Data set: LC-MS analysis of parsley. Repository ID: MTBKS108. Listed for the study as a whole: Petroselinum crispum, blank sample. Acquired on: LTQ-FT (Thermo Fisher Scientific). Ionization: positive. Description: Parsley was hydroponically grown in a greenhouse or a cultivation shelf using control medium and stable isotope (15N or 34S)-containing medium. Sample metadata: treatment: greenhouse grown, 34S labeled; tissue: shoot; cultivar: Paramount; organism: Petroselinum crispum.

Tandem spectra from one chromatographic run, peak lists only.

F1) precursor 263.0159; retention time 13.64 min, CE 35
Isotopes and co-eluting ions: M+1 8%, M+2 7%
strong (>30%): 130.047 147.087 227.186 245.145
medium (5-30%): 83.893 128.980 131.986 147.988 149.116 159.119 180.006 203.947 206.899 209.068 217.866 222.023 228.142 236.120 245.989 247.111
weak (<5%): 183.186 199.134 209.958

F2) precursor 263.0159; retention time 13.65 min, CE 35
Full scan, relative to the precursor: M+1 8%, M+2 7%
strong (>30%): 246.210 247.114
medium (5-30%): 96.967 129.921 131.023 146.077 147.099 148.031 149.034 165.806 172.212 198.998 203.045 204.934 209.069 209.995 219.139 221.250 221.870 227.900 229.245 248.108 249.138
weak (<5%): 78.971 122.121 129.022 166.804 183.151

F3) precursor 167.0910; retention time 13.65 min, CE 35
strong (>30%): 148.901
medium (5-30%): 121.029 131.008
weak (<5%): 138.986 150.128

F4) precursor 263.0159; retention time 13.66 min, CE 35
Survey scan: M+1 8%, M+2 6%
strong (>30%): 129.945 147.039 218.198 235.963 245.186 246.066
medium (5-30%): 88.034 101.928 129.031 147.979 177.087 179.021 185.015 187.036 191.170 203.822 207.198 208.901 209.872 228.186 229.020 248.061 249.144 255.057

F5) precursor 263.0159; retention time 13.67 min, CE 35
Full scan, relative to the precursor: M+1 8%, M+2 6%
strong (>30%): 247.284
medium (5-30%): 130.005 131.155 144.136 145.004 147.044 148.167 148.973 171.848 177.109 204.886 208.119 208.884 216.941 217.992 228.156 229.181 248.044 249.287
weak (<5%): 85.035 118.012 131.917 154.120 154.924 211.169 212.944

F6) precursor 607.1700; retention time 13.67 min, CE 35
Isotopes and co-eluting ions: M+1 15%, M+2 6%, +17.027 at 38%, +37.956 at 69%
strong (>30%): 435.657
medium (5-30%): 345.231 354.410 413.156 415.130 429.706 436.370 445.146 588.060
weak (<5%): 295.084 409.190 451.153 588.887

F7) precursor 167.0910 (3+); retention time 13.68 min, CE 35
strong (>30%): 149.042
medium (5-30%): 108.998 121.061 122.979 125.079 130.929 139.206 150.144
weak (<5%): 153.959 232.400

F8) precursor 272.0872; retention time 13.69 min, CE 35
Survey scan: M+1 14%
strong (>30%): 155.986 226.043 254.013
medium (5-30%): 109.961

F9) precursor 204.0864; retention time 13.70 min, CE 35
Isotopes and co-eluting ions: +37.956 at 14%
strong (>30%): 140.000 157.975 186.014
medium (5-30%): 113.976

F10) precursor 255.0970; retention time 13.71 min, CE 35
strong (>30%): 122.998
medium (5-30%): 237.015
weak (<5%): 130.045 209.101 210.193

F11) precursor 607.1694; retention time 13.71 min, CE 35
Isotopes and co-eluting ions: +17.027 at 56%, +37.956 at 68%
strong (>30%): 355.196 415.014 445.022 588.961
medium (5-30%): 245.186 281.115 298.758 308.726 325.263 345.121 349.127 361.147 397.009 413.447 417.222 427.074 436.469 444.276 500.936 523.192 547.500 558.915
weak (<5%): 505.173

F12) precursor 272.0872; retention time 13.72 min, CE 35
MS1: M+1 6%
strong (>30%): 156.005 226.074 253.992
medium (5-30%): 110.042
weak (<5%): 236.100

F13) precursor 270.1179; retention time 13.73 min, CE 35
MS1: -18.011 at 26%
strong (>30%): 152.910 210.209 225.058 252.051 253.116
medium (5-30%): 96.972 124.049 136.075 140.974 149.093 154.890 156.182 158.040 173.107 186.831 189.195 190.159 203.092 209.265 213.200 216.101 226.227 227.239 228.839 233.277 234.201 242.290 251.073

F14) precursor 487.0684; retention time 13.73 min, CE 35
strong (>30%): 441.138 469.133
medium (5-30%): 188.897 305.094 307.155 351.123 357.329 366.367 388.996 396.803 399.312 426.982
weak (<5%): 199.006 400.108

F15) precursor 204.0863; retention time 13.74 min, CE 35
strong (>30%): 140.020 158.010 185.998
medium (5-30%): 113.895
weak (<5%): 126.044 167.958

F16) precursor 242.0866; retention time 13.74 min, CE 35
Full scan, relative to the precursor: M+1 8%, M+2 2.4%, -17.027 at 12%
strong (>30%): 224.987
medium (5-30%): 189.973 207.197 207.995 226.023
weak (<5%): 197.024

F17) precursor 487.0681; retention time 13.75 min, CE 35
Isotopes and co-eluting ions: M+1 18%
strong (>30%): 441.155
medium (5-30%): 207.834 245.305 307.864 316.313 322.896 325.063 357.076 357.764 396.799 405.256 423.192 426.985 450.236 469.324 477.889
weak (<5%): 239.010 260.142

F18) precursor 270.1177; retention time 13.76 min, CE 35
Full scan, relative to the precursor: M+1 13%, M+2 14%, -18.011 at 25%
strong (>30%): 152.909 252.188 253.118
medium (5-30%): 124.104 138.044 140.090 140.886 156.047 158.149 159.952 169.012 173.108 176.124 199.948 207.204 214.004 222.100 223.169 224.264 225.011 228.804 234.194 235.004 255.235
weak (<5%): 121.076 133.058 202.766 213.018

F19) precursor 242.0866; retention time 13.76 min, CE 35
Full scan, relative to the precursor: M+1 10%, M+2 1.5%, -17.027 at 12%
strong (>30%): 224.962
medium (5-30%): 190.014 207.926 225.948
weak (<5%): 206.984

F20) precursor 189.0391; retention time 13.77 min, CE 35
strong (>30%): 144.053
medium (5-30%): 59.930 110.981 128.970 142.858 145.101 147.004 156.936 159.021
weak (<5%): 82.905 114.950

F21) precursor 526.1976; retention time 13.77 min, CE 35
strong (>30%): 347.295 355.231 365.283 380.046
medium (5-30%): 183.113 263.915 265.313 333.052 334.081 356.103 362.435 376.379 379.035 425.030 425.970 427.964 455.872 467.324 497.329 507.897
weak (<5%): 327.116 349.885 496.344

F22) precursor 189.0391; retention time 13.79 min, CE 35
strong (>30%): 129.033 144.068
medium (5-30%): 59.941 110.976 115.018 143.002 145.069 146.984 156.952 158.939
weak (<5%): 68.955 85.054 88.905 99.951 130.053

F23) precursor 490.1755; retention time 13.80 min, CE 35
strong (>30%): 148.073 322.905 454.824
medium (5-30%): 196.179 254.889 257.087 264.858 362.186 363.154 368.310 404.300 418.994 436.974 453.677 472.262
weak (<5%): 189.036 284.124 286.756 321.156 414.968 429.434

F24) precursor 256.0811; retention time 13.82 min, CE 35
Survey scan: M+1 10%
strong (>30%): 123.961

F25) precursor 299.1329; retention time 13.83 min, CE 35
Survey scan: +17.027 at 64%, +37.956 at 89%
strong (>30%): 136.965 253.152 255.172 257.250 271.156 281.259 283.952
medium (5-30%): 119.153 120.052 121.044 135.845 143.149 156.041 157.122 170.156 171.054 181.927 202.199 206.056 229.212 233.063 238.941 242.971 263.223 267.038 268.805 280.142 297.071

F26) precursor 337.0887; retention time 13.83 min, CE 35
strong (>30%): 174.118 191.027 233.215 249.136 277.011 305.037 319.122
medium (5-30%): 114.052 133.103 154.046 155.900 173.032 175.091 189.205 199.895 204.121 231.185 232.235 256.182 259.069 271.991 276.172 283.072 301.257 302.181 307.212 318.269 328.289

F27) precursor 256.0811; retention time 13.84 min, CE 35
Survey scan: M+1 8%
strong (>30%): 123.964

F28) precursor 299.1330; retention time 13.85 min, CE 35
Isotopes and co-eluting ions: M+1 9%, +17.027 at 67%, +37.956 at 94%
strong (>30%): 253.127 270.895 281.050
medium (5-30%): 96.956 110.033 111.082 135.950 137.011 150.860 155.108 164.974 167.177 168.003 181.102 205.044 224.232 237.112 238.860 240.978 246.956 255.190 262.845 282.152 283.145 284.206 297.052
weak (<5%): 130.995 198.045

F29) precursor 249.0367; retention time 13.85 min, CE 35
strong (>30%): 230.078 231.028
medium (5-30%): 120.093 133.064 189.144 202.207 203.161 204.051 212.029 213.127 232.148
weak (<5%): 146.016 157.963 188.050

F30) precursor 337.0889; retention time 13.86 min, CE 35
strong (>30%): 174.092 191.115 233.118 276.232 319.065
medium (5-30%): 113.986 130.053 147.984 175.060 204.251 205.067 207.137 208.101 215.125 249.249 277.023 290.303 302.273 304.809 318.188
weak (<5%): 108.873 217.008 223.967 256.234 273.097 283.235 292.308 293.223

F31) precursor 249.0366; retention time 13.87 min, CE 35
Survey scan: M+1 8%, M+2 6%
strong (>30%): 230.000 231.110
medium (5-30%): 101.024 119.978 158.946 173.071 196.143 202.962 204.980 212.181 213.778 232.051
weak (<5%): 117.082 134.068 148.067 175.073 188.916 212.933

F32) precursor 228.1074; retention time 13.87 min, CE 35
strong (>30%): 192.965
medium (5-30%): 210.164 211.000
weak (<5%): 156.069 200.178

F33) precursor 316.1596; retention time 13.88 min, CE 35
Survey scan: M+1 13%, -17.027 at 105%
strong (>30%): 154.083 298.265
medium (5-30%): 156.104 168.894 216.023 219.183 241.035 242.061 247.056 270.330 273.134 274.200 281.022 288.171 299.363 301.193 307.066 307.870
weak (<5%): 177.203 223.124

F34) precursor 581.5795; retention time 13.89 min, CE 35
strong (>30%): 238.092 239.126
medium (5-30%): 185.185 303.196 310.780 363.287 371.296 384.037 386.816 406.226 450.252 563.086
weak (<5%): 300.754 387.948 420.205 507.202 564.450

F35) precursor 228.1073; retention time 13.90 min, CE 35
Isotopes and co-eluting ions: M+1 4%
strong (>30%): 192.929
medium (5-30%): 210.131 210.975

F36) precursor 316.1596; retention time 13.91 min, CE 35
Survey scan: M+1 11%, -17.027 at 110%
strong (>30%): 153.969 200.196 298.123
medium (5-30%): 129.088 140.187 172.946 183.179 213.053 214.055 219.081 245.188 256.272 260.116 266.205 270.199 271.104 272.113 274.278 280.241 297.287 299.317 301.806 306.765
weak (<5%): 146.117 156.101 188.001 221.051 301.176

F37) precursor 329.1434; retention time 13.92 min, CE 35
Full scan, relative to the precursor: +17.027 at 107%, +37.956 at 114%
strong (>30%): 136.873 167.023 252.931 295.168 311.063 312.138
medium (5-30%): 147.073 156.082 160.920 166.007 173.101 175.039 186.839 191.929 193.096 194.907 197.048 200.159 201.177 212.945 226.126 251.031 269.060 283.227 284.829 286.097 287.906 319.994

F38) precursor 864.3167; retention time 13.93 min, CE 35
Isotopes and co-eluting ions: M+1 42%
strong (>30%): 316.227 437.296 492.326 550.742 599.949 663.956 702.028 713.990
medium (5-30%): 529.120

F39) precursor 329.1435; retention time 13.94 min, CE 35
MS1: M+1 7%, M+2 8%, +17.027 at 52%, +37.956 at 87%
strong (>30%): 173.119 253.021 295.092 311.347 312.204
medium (5-30%): 119.128 127.985 137.062 155.985 165.865 167.065 175.094 183.231 196.061 207.138 216.228 240.124 250.935 267.258 269.049 270.239 274.288 283.042 285.072 285.995 300.964 314.244 319.703

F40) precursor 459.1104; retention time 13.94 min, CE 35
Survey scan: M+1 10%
strong (>30%): 245.146
medium (5-30%): 358.301
weak (<5%): 441.148

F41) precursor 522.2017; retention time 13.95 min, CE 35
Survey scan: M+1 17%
strong (>30%): 325.371 326.180 342.658 343.948 361.092 391.324 419.089 505.098
medium (5-30%): 163.845 271.984 298.250 353.787 407.263 479.222 487.305 488.175 506.115

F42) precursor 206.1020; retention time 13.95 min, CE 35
strong (>30%): 160.033 169.982 188.037
weak (<5%): 84.026 142.037

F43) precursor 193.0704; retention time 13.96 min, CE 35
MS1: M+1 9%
strong (>30%): 128.941 156.828 175.082
medium (5-30%): 86.904 100.950
weak (<5%): 138.986 143.173 163.042

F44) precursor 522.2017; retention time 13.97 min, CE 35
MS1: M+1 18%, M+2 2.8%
strong (>30%): 324.997 342.822
medium (5-30%): 270.837 342.093 486.775 503.131 504.312 505.094
weak (<5%): 362.245

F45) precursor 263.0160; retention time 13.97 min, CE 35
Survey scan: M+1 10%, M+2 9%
strong (>30%): 244.971
medium (5-30%): 134.055 147.103 227.071 228.003 246.111
weak (<5%): 200.033 217.091

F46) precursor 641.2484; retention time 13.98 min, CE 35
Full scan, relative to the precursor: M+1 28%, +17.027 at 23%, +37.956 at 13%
strong (>30%): 347.144 363.014 479.204 559.944 596.854 605.328 620.678 623.395

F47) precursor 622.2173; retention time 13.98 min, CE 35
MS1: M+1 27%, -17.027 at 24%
strong (>30%): 265.009 322.796 324.918 459.982 586.404
medium (5-30%): 255.026 321.798 342.744 353.062 354.024 418.750 453.036 454.498 510.399 604.059 604.779
weak (<5%): 211.020 229.081 289.166 300.804 305.194 340.685 383.123 396.484 436.235 436.900 451.315 560.939

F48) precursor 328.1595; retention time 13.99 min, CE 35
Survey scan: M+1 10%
strong (>30%): 165.977
medium (5-30%): 148.070
weak (<5%): 310.198

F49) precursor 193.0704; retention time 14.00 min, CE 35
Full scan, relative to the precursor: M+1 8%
strong (>30%): 146.917
medium (5-30%): 128.954 146.095 156.808 174.943
weak (<5%): 86.981 170.172

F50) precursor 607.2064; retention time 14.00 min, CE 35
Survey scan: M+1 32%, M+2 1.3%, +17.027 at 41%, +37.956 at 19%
strong (>30%): 215.972 224.988 322.761 393.251 445.010 478.379 506.045 545.336 563.421 589.512 590.123
medium (5-30%): 254.819 261.164 261.963 274.191 284.798 333.934 350.794 377.095 381.029 397.184 410.971 431.289 441.889 461.258 475.518 477.091 509.382

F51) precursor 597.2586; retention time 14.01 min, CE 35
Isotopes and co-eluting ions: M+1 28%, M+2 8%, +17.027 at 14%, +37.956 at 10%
strong (>30%): 442.927 464.889 465.516 468.117 507.464 579.126
medium (5-30%): 215.071 283.012 341.875 353.378 356.103 375.233 421.408 438.135 522.283 523.331 531.495
